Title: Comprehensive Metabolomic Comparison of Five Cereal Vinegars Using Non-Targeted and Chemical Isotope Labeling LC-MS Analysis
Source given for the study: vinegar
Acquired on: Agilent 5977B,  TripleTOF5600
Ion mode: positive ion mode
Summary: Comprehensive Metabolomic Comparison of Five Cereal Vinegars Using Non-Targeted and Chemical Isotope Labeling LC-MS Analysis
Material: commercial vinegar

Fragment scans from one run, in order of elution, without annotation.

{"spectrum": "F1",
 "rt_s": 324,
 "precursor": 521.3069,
 "mz": [70.068, 72.084, 120.081, 169.134, 181.097, 186.088, 197.127, 226.118, 227.105, 245.115, 249.125, 259.088, 268.206, 277.110, 277.125, 279.132, 280.142, 296.197, 325.182, 406.133, 406.164, 521.304],
 "intensity": [209, 48, 135, 287, 42, 63, 590, 811, 129, 41, 203, 45, 41, 65, 142, 126, 106, 340, 100, 72, 144, 999]}

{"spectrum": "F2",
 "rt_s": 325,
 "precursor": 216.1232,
 "mz": [55.056, 57.059, 71.051, 72.082, 81.034, 99.044, 118.087, 170.117, 198.105],
 "intensity": [114, 21, 536, 459, 27, 999, 95, 26, 31]}

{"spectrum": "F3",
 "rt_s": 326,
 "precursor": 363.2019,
 "mz": [70.067, 72.083, 86.099, 91.056, 98.066, 110.072, 126.055, 136.076, 156.077, 157.082, 183.145, 213.121, 217.101, 235.117, 235.139, 249.143, 253.129, 263.133, 272.099, 319.192, 345.128, 350.179],
 "intensity": [251, 364, 219, 180, 94, 462, 73, 999, 895, 104, 96, 95, 52, 379, 470, 130, 626, 230, 136, 84, 66, 937]}

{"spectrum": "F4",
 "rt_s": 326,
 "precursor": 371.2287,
 "mz": [70.067, 72.082, 73.048, 83.051, 84.046, 86.098, 116.073, 129.058, 147.069, 157.096, 178.966, 207.036, 212.102, 222.935, 243.135, 248.994, 250.969, 265.023, 266.999, 268.982, 281.049, 355.067],
 "intensity": [53, 126, 397, 43, 68, 67, 74, 90, 46, 65, 81, 44, 53, 88, 46, 171, 436, 142, 999, 77, 244, 400]}

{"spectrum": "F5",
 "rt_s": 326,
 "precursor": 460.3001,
 "mz": [70.064, 86.097, 140.028, 144.078, 147.071, 154.019, 173.125, 199.188, 207.112, 208.051, 216.060, 216.117, 226.124, 231.075, 231.121, 245.189, 254.060, 254.080, 260.159],
 "intensity": [39, 376, 93, 63, 38, 26, 82, 22, 60, 60, 123, 61, 94, 63, 48, 999, 33, 258, 67]}

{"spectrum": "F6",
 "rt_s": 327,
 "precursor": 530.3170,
 "mz": [70.067, 86.099, 183.150, 189.090, 207.097, 211.146, 215.133, 215.145, 231.122, 284.178, 294.180, 306.213, 312.185, 312.199, 320.175, 324.228, 399.226, 417.233, 417.256, 425.267, 512.312, 530.317],
 "intensity": [105, 79, 308, 36, 74, 291, 31, 31, 22, 36, 73, 23, 52, 77, 28, 86, 85, 210, 24, 115, 30, 999]}

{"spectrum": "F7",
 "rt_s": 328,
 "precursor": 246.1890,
 "mz": [53.047, 55.057, 70.067, 81.034, 83.044, 83.051, 86.100, 86.955, 87.098, 111.038, 126.049, 136.112, 156.078, 158.094],
 "intensity": [178, 318, 239, 999, 37, 112, 604, 76, 437, 43, 137, 427, 153, 154]}

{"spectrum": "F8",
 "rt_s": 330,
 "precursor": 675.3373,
 "mz": [147.076, 201.123, 205.094, 214.090, 215.133, 231.116, 244.124, 263.139, 309.020, 330.198, 348.146, 350.210, 415.274, 427.222, 445.108, 445.153, 445.227, 572.261, 585.196, 603.235, 603.263, 675.337],
 "intensity": [209, 340, 143, 175, 227, 420, 711, 201, 140, 145, 289, 224, 204, 256, 211, 379, 211, 287, 145, 147, 147, 999]}

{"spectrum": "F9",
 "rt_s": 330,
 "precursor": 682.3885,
 "mz": [226.118, 227.117, 229.157, 231.111, 243.145, 245.113, 279.138, 320.159, 355.176, 403.175, 449.215, 452.127, 469.239, 470.256, 566.343, 567.339, 598.279, 664.217, 664.264, 664.285, 664.341, 682.385],
 "intensity": [709, 224, 349, 301, 278, 233, 385, 412, 953, 239, 252, 253, 999, 864, 495, 425, 451, 460, 230, 307, 230, 715]}

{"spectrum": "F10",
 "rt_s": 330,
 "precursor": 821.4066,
 "mz": [231.106, 239.113, 240.108, 242.152, 244.124, 257.117, 294.183, 339.195, 367.165, 368.175, 370.195, 421.240, 428.252, 450.229, 467.283, 476.204, 561.248, 578.292, 689.332, 706.337, 706.360, 821.418],
 "intensity": [83, 152, 218, 274, 68, 105, 125, 94, 126, 189, 84, 174, 91, 142, 95, 74, 80, 971, 207, 849, 999, 340]}

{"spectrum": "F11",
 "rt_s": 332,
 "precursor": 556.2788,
 "mz": [70.066, 116.070, 130.063, 143.077, 144.082, 147.071, 148.075, 158.095, 168.078, 188.071, 214.087, 227.101, 228.096, 231.112, 244.127, 245.130, 245.144, 263.171, 311.189, 472.234, 502.254, 556.285],
 "intensity": [56, 42, 88, 34, 33, 33, 37, 460, 75, 157, 331, 46, 35, 999, 245, 177, 75, 69, 70, 33, 61, 175]}

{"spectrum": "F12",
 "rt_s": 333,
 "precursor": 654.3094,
 "mz": [70.069, 86.102, 130.053, 159.079, 170.051, 183.109, 187.063, 187.074, 209.096, 214.076, 241.082, 243.132, 260.161, 300.167, 394.137, 395.155, 395.167, 405.167, 407.219, 424.132, 508.237, 610.168],
 "intensity": [89, 66, 202, 134, 277, 192, 97, 241, 487, 208, 55, 276, 257, 61, 211, 458, 211, 143, 215, 292, 999, 350]}

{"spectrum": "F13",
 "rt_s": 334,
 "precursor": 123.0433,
 "mz": [50.020, 51.027, 55.937, 65.038, 65.046, 66.053, 67.053, 71.931, 77.039, 78.031, 78.043, 79.059, 81.936, 95.046, 109.944, 123.047],
 "intensity": [248, 448, 69, 41, 20, 31, 28, 28, 999, 22, 30, 22, 121, 224, 35, 56]}

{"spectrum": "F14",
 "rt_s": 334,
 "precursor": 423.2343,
 "mz": [70.068, 116.073, 140.068, 164.065, 164.102, 183.112, 211.146, 213.123, 230.136, 253.153, 261.178, 274.141, 306.213, 321.183, 334.203, 339.155, 339.185, 352.218, 369.213, 387.188, 387.213, 405.206],
 "intensity": [100, 54, 80, 70, 73, 115, 105, 321, 166, 288, 56, 87, 221, 62, 118, 60, 306, 999, 120, 49, 342, 75]}

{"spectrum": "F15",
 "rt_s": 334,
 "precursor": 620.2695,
 "mz": [102.059, 116.069, 143.070, 154.064, 158.095, 168.083, 172.087, 182.086, 187.126, 188.068, 214.077, 214.091, 219.137, 219.144, 231.113, 245.110, 390.148, 390.178, 407.148, 460.008, 492.149, 602.239],
 "intensity": [24, 62, 29, 22, 347, 86, 32, 41, 50, 108, 35, 154, 27, 45, 999, 165, 48, 161, 37, 26, 40, 30]}

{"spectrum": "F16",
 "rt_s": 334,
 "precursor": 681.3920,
 "mz": [70.066, 116.064, 226.114, 226.129, 227.108, 231.116, 240.105, 244.118, 244.132, 354.175, 354.188, 356.176, 379.164, 421.236, 452.224, 469.228, 469.249, 469.276, 566.309, 566.340, 681.399],
 "intensity": [57, 24, 102, 68, 51, 171, 140, 106, 70, 525, 170, 42, 131, 277, 48, 488, 366, 268, 321, 214, 999]}

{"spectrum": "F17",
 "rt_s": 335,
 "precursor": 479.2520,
 "mz": [60.051, 69.071, 70.067, 74.025, 75.032, 85.030, 86.100, 120.086, 128.108, 130.054, 136.074, 166.053, 173.129, 201.124, 207.115, 215.140, 231.123, 232.112, 245.110, 269.069, 279.138, 314.208],
 "intensity": [28, 25, 225, 36, 36, 27, 157, 114, 61, 61, 35, 320, 320, 278, 184, 57, 27, 36, 999, 49, 686, 158]}

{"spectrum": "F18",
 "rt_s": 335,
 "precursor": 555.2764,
 "mz": [70.068, 86.098, 130.052, 147.076, 226.116, 227.105, 244.129, 357.202, 409.188, 537.262, 555.271],
 "intensity": [88, 30, 86, 168, 29, 68, 999, 27, 27, 64, 135]}

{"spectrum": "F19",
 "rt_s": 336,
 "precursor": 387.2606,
 "mz": [55.058, 69.071, 70.070, 72.082, 86.098, 116.069, 131.085, 159.081, 171.149, 185.164, 189.125, 199.142, 213.163, 228.089, 229.150, 254.145, 288.183, 312.222, 312.234, 341.172, 369.201, 387.260],
 "intensity": [112, 51, 61, 856, 757, 103, 27, 22, 999, 115, 703, 648, 93, 35, 123, 125, 79, 92, 51, 32, 45, 109]}

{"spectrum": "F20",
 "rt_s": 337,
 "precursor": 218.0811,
 "mz": [65.038, 78.047, 84.083, 89.034, 91.054, 103.051, 115.055, 116.060, 117.067, 127.054, 128.048, 131.046, 141.055, 142.064, 143.076, 144.083, 145.064, 157.050, 172.075, 190.083, 200.068, 200.130],
 "intensity": [41, 45, 64, 45, 148, 48, 339, 137, 172, 122, 50, 36, 57, 87, 190, 508, 80, 64, 999, 44, 170, 179]}

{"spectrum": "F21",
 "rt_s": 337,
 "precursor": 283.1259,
 "mz": [55.056, 56.963, 57.068, 70.069, 95.085, 98.977, 123.049, 125.061, 129.072, 133.105, 154.090, 169.055, 170.040, 191.004, 207.021, 207.046, 219.053, 235.104, 265.106],
 "intensity": [132, 134, 357, 49, 231, 235, 262, 198, 202, 68, 220, 384, 999, 245, 255, 170, 263, 635, 385]}

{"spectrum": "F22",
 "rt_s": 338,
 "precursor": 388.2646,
 "mz": [70.069, 72.083, 73.049, 86.098, 129.054, 133.013, 149.051, 160.133, 171.150, 172.151, 189.118, 190.126, 200.143, 207.041, 222.930, 250.968, 257.062, 266.999, 281.054, 355.071, 355.092, 371.111],
 "intensity": [116, 239, 279, 532, 157, 109, 107, 365, 115, 189, 207, 87, 89, 108, 75, 298, 181, 999, 189, 566, 225, 97]}

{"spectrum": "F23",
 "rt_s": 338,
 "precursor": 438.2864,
 "mz": [69.073, 86.096, 110.071, 149.023, 151.048, 160.132, 166.062, 206.091, 279.089, 279.131, 420.123, 420.196, 438.287],
 "intensity": [34, 535, 39, 100, 20, 999, 95, 24, 199, 62, 50, 50, 51]}

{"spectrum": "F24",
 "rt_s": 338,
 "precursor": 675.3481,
 "mz": [70.068, 84.047, 130.051, 147.078, 177.103, 205.096, 226.126, 228.132, 244.129, 259.135, 302.192, 304.174, 313.102, 348.166, 349.171, 350.202, 354.177, 372.175, 372.183, 432.232, 621.201, 675.357],
 "intensity": [54, 80, 80, 269, 179, 301, 106, 71, 999, 56, 61, 255, 83, 87, 66, 131, 341, 68, 113, 255, 117, 926]}

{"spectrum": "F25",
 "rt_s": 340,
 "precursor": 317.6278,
 "mz": [70.068, 84.045, 86.095, 121.995, 128.063, 130.049, 140.071, 161.034, 166.079, 181.066, 194.087, 195.091, 202.084, 206.079, 207.092, 231.077, 257.121, 278.043, 295.121, 295.135, 299.095, 299.107],
 "intensity": [479, 146, 222, 141, 108, 255, 189, 122, 165, 129, 89, 999, 136, 504, 138, 243, 102, 213, 219, 165, 166, 110]}

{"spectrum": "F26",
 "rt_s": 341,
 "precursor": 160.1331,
 "mz": [55.058, 56.053, 56.946, 57.062, 58.068, 69.073, 70.066, 72.085, 86.098],
 "intensity": [34, 182, 54, 124, 52, 572, 24, 31, 999]}

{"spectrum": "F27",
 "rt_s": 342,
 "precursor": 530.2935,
 "mz": [70.069, 86.096, 155.117, 160.130, 171.113, 183.149, 200.143, 208.104, 210.101, 211.139, 224.034, 228.127, 228.139, 288.189, 303.174, 323.209, 334.139, 334.182, 341.218, 348.119, 383.117, 455.233],
 "intensity": [90, 309, 191, 308, 141, 354, 999, 104, 78, 183, 81, 136, 244, 321, 157, 162, 99, 231, 433, 135, 282, 115]}

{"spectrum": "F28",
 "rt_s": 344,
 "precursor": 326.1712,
 "mz": [55.057, 56.053, 70.068, 72.084, 84.046, 116.070, 138.091, 155.117, 183.113, 211.109, 241.056, 285.036],
 "intensity": [45, 27, 670, 401, 361, 999, 155, 63, 894, 52, 48, 22]}

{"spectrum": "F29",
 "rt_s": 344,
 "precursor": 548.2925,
 "mz": [72.084, 84.047, 126.054, 138.054, 166.086, 169.094, 186.076, 204.087, 212.095, 214.121, 229.115, 246.147, 282.180, 297.137, 310.181, 327.206, 328.174, 328.191, 345.208, 417.192, 530.268, 548.289],
 "intensity": [125, 100, 197, 101, 76, 66, 113, 277, 66, 189, 57, 98, 263, 54, 55, 64, 103, 85, 226, 184, 82, 999]}

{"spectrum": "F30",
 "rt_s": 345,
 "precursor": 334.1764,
 "mz": [70.068, 72.086, 74.064, 120.080, 131.056, 141.100, 166.087, 169.097, 173.131, 174.130, 175.136, 187.105, 197.129, 203.116, 230.073, 237.120, 242.140, 271.132, 289.072, 299.121, 316.120, 334.178],
 "intensity": [999, 23, 23, 116, 24, 555, 138, 310, 35, 53, 67, 44, 22, 23, 24, 156, 25, 26, 36, 28, 28, 428]}

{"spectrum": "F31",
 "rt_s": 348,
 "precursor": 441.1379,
 "mz": [69.035, 85.026, 89.042, 97.027, 98.980, 106.048, 116.075, 117.037, 145.028, 149.061, 156.077, 160.988, 177.055, 195.061, 197.123, 309.076, 309.097, 351.123, 397.187, 423.136, 423.171],
 "intensity": [69, 57, 29, 24, 25, 45, 20, 33, 640, 68, 31, 31, 999, 26, 39, 43, 326, 35, 49, 25, 25]}

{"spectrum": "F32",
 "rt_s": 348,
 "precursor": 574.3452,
 "mz": [72.083, 101.075, 128.110, 129.103, 173.128, 177.054, 197.126, 201.122, 215.121, 243.132, 302.146, 314.215, 332.081, 332.120, 332.142, 332.217, 445.210, 445.227, 526.175],
 "intensity": [29, 36, 40, 32, 999, 43, 35, 909, 29, 52, 51, 37, 29, 31, 29, 582, 73, 21, 23]}

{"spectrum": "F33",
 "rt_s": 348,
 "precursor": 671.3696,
 "mz": [86.095, 116.069, 169.103, 173.096, 187.107, 197.089, 198.097, 201.090, 214.117, 215.120, 215.140, 229.155, 279.132, 286.183, 313.186, 314.176, 328.227, 350.214, 354.197, 428.247, 429.245, 429.279],
 "intensity": [65, 88, 63, 92, 61, 83, 94, 257, 602, 341, 76, 101, 130, 75, 301, 746, 208, 83, 139, 527, 999, 69]}

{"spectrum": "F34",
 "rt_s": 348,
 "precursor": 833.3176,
 "mz": [145.023, 177.055, 195.067, 197.128, 243.137, 244.137, 308.121, 309.057, 309.098, 348.149, 349.151, 405.124, 441.137, 459.167, 508.142, 519.140, 573.181, 591.175, 613.182, 701.297, 833.312],
 "intensity": [44, 557, 20, 20, 75, 35, 62, 25, 999, 84, 42, 61, 215, 48, 36, 22, 31, 47, 24, 34, 74]}

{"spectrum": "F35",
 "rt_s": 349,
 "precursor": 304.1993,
 "mz": [69.071, 70.067, 72.083, 84.043, 86.101, 96.044, 119.060, 121.062, 130.070, 155.079, 164.110, 173.124, 189.144, 194.110, 210.108, 212.127, 233.124, 253.085, 258.082, 258.132, 258.143, 286.154],
 "intensity": [195, 226, 219, 172, 142, 103, 359, 103, 161, 117, 120, 124, 258, 131, 170, 256, 999, 112, 113, 676, 189, 179]}

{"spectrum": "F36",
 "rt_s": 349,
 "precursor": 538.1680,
 "mz": [70.066, 72.083, 195.061, 213.118, 221.080, 265.109, 281.045, 283.052, 296.039, 296.121, 296.152, 302.114, 326.965, 328.964, 330.187, 417.031, 474.164, 476.166, 502.143, 502.184, 505.110, 520.195],
 "intensity": [166, 126, 138, 217, 331, 323, 581, 167, 256, 256, 341, 258, 269, 270, 180, 607, 108, 108, 167, 999, 334, 339]}

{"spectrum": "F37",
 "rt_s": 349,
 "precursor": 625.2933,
 "mz": [86.098, 197.128, 216.085, 217.102, 273.122, 274.122, 281.074, 309.099, 328.220, 365.175, 383.153, 383.176, 383.214, 386.211, 387.221, 410.205, 487.204, 505.191, 523.197, 607.254, 608.276, 625.295],
 "intensity": [237, 404, 141, 235, 343, 529, 161, 225, 637, 244, 344, 281, 188, 126, 126, 453, 141, 144, 585, 551, 394, 999]}

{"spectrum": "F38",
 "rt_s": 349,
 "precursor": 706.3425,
 "mz": [137.066, 177.041, 177.058, 178.055, 215.139, 224.107, 242.108, 309.109, 320.119, 345.160, 373.158, 377.140, 410.213, 456.177, 464.273, 474.199, 492.211, 542.219, 569.280, 587.269, 688.352, 706.344],
 "intensity": [50, 29, 107, 72, 31, 96, 167, 57, 58, 80, 124, 42, 43, 46, 173, 140, 999, 100, 26, 78, 113, 838]}

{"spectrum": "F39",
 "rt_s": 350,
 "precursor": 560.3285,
 "mz": [70.069, 72.083, 159.113, 173.128, 181.096, 186.096, 187.109, 201.125, 204.102, 215.146, 229.097, 229.125, 233.130, 255.131, 256.098, 257.155, 259.096, 318.120, 318.206, 328.224, 411.143, 524.253],
 "intensity": [65, 65, 421, 999, 69, 210, 281, 642, 202, 132, 107, 78, 78, 82, 62, 82, 83, 69, 779, 93, 130, 397]}

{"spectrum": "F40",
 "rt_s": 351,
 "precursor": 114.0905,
 "mz": [55.937, 71.931, 72.938, 73.045],
 "intensity": [314, 134, 999, 135]}

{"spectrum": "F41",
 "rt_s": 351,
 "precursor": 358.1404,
 "mz": [70.068, 86.098, 128.060, 128.073, 129.069, 130.069, 154.062, 155.065, 156.079, 157.082, 158.095, 167.074, 168.077, 183.088, 229.097, 244.128, 272.086, 282.047, 285.122, 329.104, 341.107, 358.136],
 "intensity": [202, 102, 124, 87, 409, 175, 109, 170, 999, 185, 69, 177, 135, 458, 687, 85, 54, 74, 397, 99, 182, 414]}

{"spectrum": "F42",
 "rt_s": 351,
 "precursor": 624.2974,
 "mz": [177.057, 182.079, 216.097, 228.104, 239.106, 256.095, 273.120, 309.080, 309.100, 323.181, 341.183, 358.207, 382.169, 386.201, 408.189, 409.211, 425.221, 426.207, 443.218, 606.248, 606.288, 624.295],
 "intensity": [68, 53, 151, 48, 119, 47, 481, 49, 80, 71, 175, 127, 100, 186, 88, 72, 49, 57, 50, 68, 233, 999]}

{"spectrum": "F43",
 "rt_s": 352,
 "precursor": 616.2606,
 "mz": [70.066, 136.076, 181.093, 209.099, 227.102, 245.112, 261.119, 390.167, 408.173, 469.201, 501.245, 598.239, 598.255, 616.262],
 "intensity": [126, 162, 31, 23, 78, 999, 41, 33, 530, 36, 23, 28, 28, 466]}

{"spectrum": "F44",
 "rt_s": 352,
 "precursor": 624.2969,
 "mz": [143.117, 172.068, 177.062, 181.060, 199.071, 216.099, 239.099, 240.125, 255.098, 273.121, 309.099, 323.174, 341.172, 341.190, 358.209, 368.193, 386.200, 398.207, 408.196, 606.288, 606.310, 624.291],
 "intensity": [53, 76, 88, 58, 60, 185, 132, 75, 68, 435, 82, 63, 83, 79, 66, 138, 311, 54, 75, 67, 96, 999]}

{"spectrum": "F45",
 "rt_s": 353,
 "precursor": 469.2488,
 "mz": [70.067, 84.046, 138.044, 154.089, 160.078, 183.149, 187.083, 209.035, 215.082, 216.978, 224.065, 229.152, 230.159, 233.124, 238.030, 241.095, 243.154, 255.110, 292.125, 299.015, 337.026, 469.244],
 "intensity": [235, 56, 82, 43, 44, 190, 192, 101, 410, 26, 26, 999, 964, 134, 108, 27, 55, 238, 60, 61, 64, 171]}

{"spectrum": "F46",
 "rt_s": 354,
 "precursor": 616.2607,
 "mz": [70.068, 119.051, 136.076, 148.062, 181.094, 199.105, 227.105, 233.126, 245.112, 261.130, 261.151, 362.165, 390.159, 391.154, 408.175, 441.211, 469.213, 501.229, 562.307, 598.264, 616.258],
 "intensity": [168, 21, 131, 20, 36, 30, 66, 32, 999, 27, 34, 69, 23, 26, 799, 40, 41, 42, 22, 132, 412]}

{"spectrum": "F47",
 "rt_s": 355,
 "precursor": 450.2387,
 "mz": [72.083, 138.055, 150.094, 165.025, 207.113, 219.109, 235.110, 236.098, 237.119, 245.109, 254.116, 255.135, 283.137, 305.166, 307.171, 353.180, 366.187, 366.204, 378.213, 396.214, 404.154, 422.234],
 "intensity": [137, 180, 189, 155, 999, 159, 502, 175, 362, 473, 352, 415, 305, 188, 364, 489, 255, 602, 157, 653, 135, 138]}

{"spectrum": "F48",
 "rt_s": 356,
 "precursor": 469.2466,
 "mz": [70.067, 71.071, 84.041, 84.049, 85.049, 129.064, 154.087, 183.057, 183.147, 195.081, 198.973, 210.046, 213.113, 215.080, 229.155, 230.154, 230.170, 240.093, 241.101, 255.111, 338.102, 469.242],
 "intensity": [245, 172, 47, 35, 35, 94, 95, 69, 121, 53, 54, 74, 75, 159, 999, 682, 106, 59, 59, 173, 94, 83]}

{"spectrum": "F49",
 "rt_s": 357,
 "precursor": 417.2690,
 "mz": [81.036, 86.098, 118.091, 130.085, 157.131, 166.060, 169.059, 185.124, 187.089, 191.068, 215.142, 233.146, 240.089, 247.125, 267.115, 272.088, 298.211, 300.155, 331.124, 381.134, 381.150, 399.156],
 "intensity": [66, 999, 79, 62, 742, 204, 63, 534, 75, 76, 89, 407, 179, 96, 60, 60, 168, 63, 177, 190, 401, 935]}

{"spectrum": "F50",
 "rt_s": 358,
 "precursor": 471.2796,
 "mz": [70.068, 85.023, 86.097, 86.106, 87.052, 199.188, 226.120, 227.099, 227.114, 228.100, 242.152, 244.085, 244.096, 245.093, 245.114, 252.099, 335.076, 338.109, 356.242],
 "intensity": [275, 22, 78, 33, 45, 51, 72, 81, 163, 299, 37, 56, 112, 56, 999, 76, 44, 22, 91]}

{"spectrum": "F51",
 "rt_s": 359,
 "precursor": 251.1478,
 "mz": [55.056, 69.033, 69.042, 80.972, 83.051, 85.028, 98.982, 111.043, 113.099, 122.058, 129.054, 147.069, 165.075, 191.074, 205.044],
 "intensity": [55, 740, 186, 67, 817, 999, 855, 354, 318, 248, 721, 997, 192, 310, 321]}

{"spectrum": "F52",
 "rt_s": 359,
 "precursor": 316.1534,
 "mz": [59.051, 70.069, 81.034, 128.066, 154.059, 156.078, 166.065, 167.072, 168.073, 183.070, 184.073, 185.082, 186.091, 187.080, 216.099, 226.062, 240.127, 240.140, 242.082, 284.126, 285.135, 316.155],
 "intensity": [19, 18, 25, 24, 26, 83, 110, 73, 25, 29, 305, 273, 22, 19, 203, 42, 16, 22, 126, 142, 224, 999]}

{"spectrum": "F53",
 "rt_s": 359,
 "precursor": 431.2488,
 "mz": [70.064, 84.083, 86.099, 116.074, 129.097, 130.083, 132.095, 132.106, 142.077, 142.088, 157.136, 185.113, 187.104, 201.126, 221.091, 226.121, 245.171, 247.127, 247.137, 282.178, 387.124, 413.217],
 "intensity": [332, 154, 999, 131, 139, 209, 123, 140, 109, 145, 573, 124, 125, 130, 136, 138, 143, 407, 216, 154, 240, 372]}

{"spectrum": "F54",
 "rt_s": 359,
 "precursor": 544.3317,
 "mz": [86.098, 145.071, 187.108, 231.102, 244.091, 244.104, 245.104, 245.186, 255.141, 264.094, 287.116, 300.145, 300.161, 314.152],
 "intensity": [273, 21, 32, 27, 28, 135, 144, 999, 28, 39, 30, 31, 21, 42]}

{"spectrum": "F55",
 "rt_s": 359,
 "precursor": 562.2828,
 "mz": [86.098, 116.071, 120.079, 132.104, 141.063, 156.079, 169.060, 187.103, 189.112, 189.131, 214.077, 237.065, 244.121, 245.110, 246.191, 254.156, 263.120, 263.133, 263.150, 273.162, 282.149, 300.154],
 "intensity": [393, 210, 137, 328, 66, 70, 299, 57, 38, 67, 61, 129, 87, 87, 142, 111, 45, 203, 169, 69, 117, 999]}

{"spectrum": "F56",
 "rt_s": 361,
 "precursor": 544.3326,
 "mz": [72.088, 86.098, 132.093, 136.038, 144.099, 223.059, 244.114, 245.107, 245.187, 246.193, 301.122, 316.119, 318.132, 322.119, 397.221, 526.314],
 "intensity": [27, 283, 36, 24, 38, 47, 212, 163, 999, 164, 54, 74, 74, 37, 83, 48]}

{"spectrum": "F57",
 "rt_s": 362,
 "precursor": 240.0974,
 "mz": [66.045, 70.062, 84.049, 97.023, 119.050, 134.897, 148.050, 150.021, 150.981, 167.073, 168.080, 180.081, 196.071, 196.109, 207.104, 222.038, 224.084, 224.104, 224.114, 225.114],
 "intensity": [44, 137, 67, 143, 139, 84, 44, 45, 22, 70, 71, 98, 153, 999, 249, 108, 54, 460, 95, 382]}

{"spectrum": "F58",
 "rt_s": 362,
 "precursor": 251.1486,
 "mz": [55.022, 55.057, 57.035, 61.035, 69.036, 71.951, 72.086, 77.048, 79.055, 83.047, 83.054, 84.046, 85.028, 91.057, 98.991, 101.055, 111.049, 129.057, 131.000, 152.040, 177.067, 208.082],
 "intensity": [215, 232, 101, 262, 999, 152, 341, 118, 199, 204, 428, 123, 289, 213, 133, 90, 94, 152, 205, 110, 476, 419]}

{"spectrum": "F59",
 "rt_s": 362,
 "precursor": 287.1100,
 "mz": [69.075, 70.067, 72.079, 77.040, 86.098, 129.057, 136.084, 141.101, 144.079, 158.064, 168.099, 169.098, 171.085, 172.071, 183.090, 188.124, 200.093, 287.109],
 "intensity": [35, 335, 143, 166, 117, 96, 49, 150, 152, 159, 218, 164, 275, 110, 114, 260, 179, 999]}

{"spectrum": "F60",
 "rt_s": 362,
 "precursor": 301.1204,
 "mz": [86.097, 87.101, 136.073, 141.062, 143.116, 144.078, 156.083, 166.066, 167.075, 169.068, 169.077, 170.081, 171.088, 199.082, 200.090, 220.082, 225.092, 238.088, 241.097, 255.109, 273.117, 301.117],
 "intensity": [79, 38, 47, 64, 48, 62, 59, 112, 101, 35, 61, 41, 35, 38, 57, 33, 60, 104, 166, 57, 59, 999]}

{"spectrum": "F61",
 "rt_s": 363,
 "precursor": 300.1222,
 "mz": [84.047, 86.098, 132.102, 146.065, 162.058, 163.069, 165.071, 167.089, 178.078, 182.058, 189.069, 190.086, 191.085, 197.080, 201.073, 208.063, 219.074, 219.087, 237.095, 254.115, 256.117, 265.082],
 "intensity": [370, 513, 433, 319, 389, 219, 366, 396, 228, 375, 451, 206, 999, 220, 243, 307, 262, 261, 938, 681, 205, 209]}

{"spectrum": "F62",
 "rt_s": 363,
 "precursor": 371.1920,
 "mz": [73.049, 84.046, 86.098, 129.066, 132.103, 167.081, 178.969, 195.075, 197.127, 212.104, 223.072, 240.099, 242.149, 243.135, 248.986, 250.967, 265.022, 267.000, 281.054, 308.161, 354.169, 355.072],
 "intensity": [182, 999, 427, 714, 268, 160, 47, 335, 355, 316, 127, 543, 56, 403, 96, 276, 47, 639, 139, 117, 116, 158]}

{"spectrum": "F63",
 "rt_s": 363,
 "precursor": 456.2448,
 "mz": [70.065, 71.073, 84.048, 86.100, 129.065, 138.023, 183.146, 195.078, 197.131, 211.135, 212.104, 217.156, 222.082, 237.085, 240.105, 244.102, 305.056, 367.225, 420.170, 438.177, 456.240],
 "intensity": [140, 56, 276, 155, 285, 39, 45, 187, 328, 146, 243, 345, 149, 51, 518, 313, 233, 128, 205, 524, 999]}
